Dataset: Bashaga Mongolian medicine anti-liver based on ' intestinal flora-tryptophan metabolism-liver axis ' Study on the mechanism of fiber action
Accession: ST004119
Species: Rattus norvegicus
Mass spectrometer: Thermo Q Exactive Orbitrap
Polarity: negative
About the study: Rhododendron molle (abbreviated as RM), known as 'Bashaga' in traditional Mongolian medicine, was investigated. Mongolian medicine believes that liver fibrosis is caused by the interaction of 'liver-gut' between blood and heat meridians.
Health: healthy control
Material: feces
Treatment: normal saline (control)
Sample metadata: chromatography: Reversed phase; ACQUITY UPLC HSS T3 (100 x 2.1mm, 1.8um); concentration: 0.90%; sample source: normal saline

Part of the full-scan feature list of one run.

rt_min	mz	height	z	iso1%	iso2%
7.48	480.3412	3.3e4	-	-	-
7.48	129.8661	2.9e4	-	-	-
7.48	210.9493	2.7e4	-	-	-
7.48	224.9206	2.5e4	-	-	-
7.48	284.8383	2.4e4	-	-	-
7.52	471.3117	5.0e5	1	29	-
7.52	580.3280	1.9e5	-	-	-
7.52	291.1968	1.9e5	-	-	-
7.52	180.8988	1.7e5	-	-	-
7.52	259.8776	1.1e5	-	-	-
7.52	527.3049	8.1e4	-	-	-
7.52	552.2550	5.8e4	-	-	-
7.52	276.8678	4.8e4	-	-	-
7.52	145.9407	4.6e4	-	-	-
7.52	370.8391	4.4e4	-	-	-
7.52	261.8748	3.9e4	-	-	-
7.52	197.9017	3.2e4	-	-	-
7.52	244.9030	2.4e4	-	-	-
7.55	473.3279	2.9e5	1	43	-
7.55	231.9313	2.3e5	-	-	-
7.55	249.8487	1.8e5	-	-	-
7.55	178.8332	1.7e5	-	-	-
7.55	453.3011	1.5e5	-	-	-
7.55	557.2733	1.1e5	-	-	-
7.55	337.2383	8.5e4	-	-	-
7.55	361.2383	6.7e4	-	-	-
7.55	507.3327	6.6e4	-	-	-
7.55	289.8845	3.8e4	-	-	-
7.55	365.2698	3.8e4	-	-	-
7.55	188.9120	3.7e4	-	-	-
7.55	299.8243	3.6e4	-	-	-
7.55	327.8576	3.4e4	-	-	-
7.55	517.3162	3.0e4	-	-	-
7.55	478.3246	2.9e4	-	-	-
7.55	219.8623	2.9e4	-	-	-
7.55	189.8696	1.6e4	-	-	-
7.59	449.3274	4.5e5	1	26	-
7.59	493.3020	2.6e5	-	-	-
7.59	481.3537	2.2e5	1	31	-
7.59	395.1528	2.2e5	-	-	-
7.59	659.5105	1.7e5	1	39	-
7.59	425.2313	1.4e5	-	-	-
7.59	463.3795	8.5e4	-	-	-
7.59	477.3068	6.0e4	-	-	-
7.59	478.3619	4.2e4	-	-	-
7.59	168.9307	4.1e4	-	-	-
7.59	205.9226	4.1e4	-	-	-
7.59	524.3676	3.4e4	-	-	-
7.59	147.9168	3.1e4	-	-	-
7.59	511.3103	3.0e4	-	-	-
7.59	203.8553	2.9e4	-	-	-
7.63	313.2384	1.9e5	-	-	-
7.63	420.0929	1.9e5	-	-	-
7.63	581.3316	1.2e5	-	-	-
7.63	537.2891	1.1e5	1	37	-
7.63	456.0696	9.7e4	-	-	-
7.63	496.2680	8.6e4	-	-	-
7.63	425.2908	4.2e4	-	-	-
7.63	214.8911	3.9e4	-	-	-
7.63	223.8392	3.8e4	-	-	-
7.66	561.3277	2.9e5	-	-	-
7.66	624.3514	1.9e5	-	-	-
7.66	501.3220	1.6e5	-	-	-
7.66	578.2187	1.1e5	-	-	-
7.66	557.4420	9.3e4	-	-	-
7.66	546.2813	7.7e4	-	-	-
7.66	459.3486	7.1e4	-	-	-
7.66	282.8412	4.3e4	-	-	-
7.66	537.3768	3.9e4	-	-	-
7.70	725.3963	4.2e5	1	38	-
7.70	601.2473	1.6e5	1	37	-
7.70	221.8420	1.4e5	-	-	-
7.70	343.2489	1.3e5	-	-	-
7.70	247.8988	5.1e4	-	-	-
7.70	125.8978	4.2e4	-	-	-
7.70	305.8607	3.1e4	-	-	-
7.74	289.1810	3.7e5	-	-	-
7.74	536.2082	2.2e5	-	-	-
7.74	219.8450	2.0e5	-	-	-
7.74	504.2711	1.8e5	-	-	-
7.74	469.2948	1.6e5	-	-	-
7.74	489.3222	5.6e4	-	-	-
7.74	191.9311	5.6e4	-	-	-
7.74	511.2938	5.5e4	-	-	-
7.74	277.1446	4.1e4	-	-	-
7.74	231.9433	3.5e4	-	-	-
7.74	178.9229	3.1e4	-	-	-
7.74	335.8618	2.5e4	-	-	-
7.77	683.3857	3.1e5	1	30	-
7.77	495.3151	1.5e5	1	28	-
7.77	598.2997	1.2e5	-	-	-
7.77	447.3483	5.8e4	-	-	-
7.77	329.2157	5.5e4	-	-	-
7.77	229.9006	4.0e4	-	-	-
7.81	568.2184	2.3e5	-	-	-
7.81	243.1963	1.7e5	-	-	-
7.81	604.1961	1.6e5	-	-	-
7.81	489.3588	1.2e5	1	28	-
7.81	511.2687	3.8e4	-	-	-
7.84	583.3367	2.8e5	-	-	-
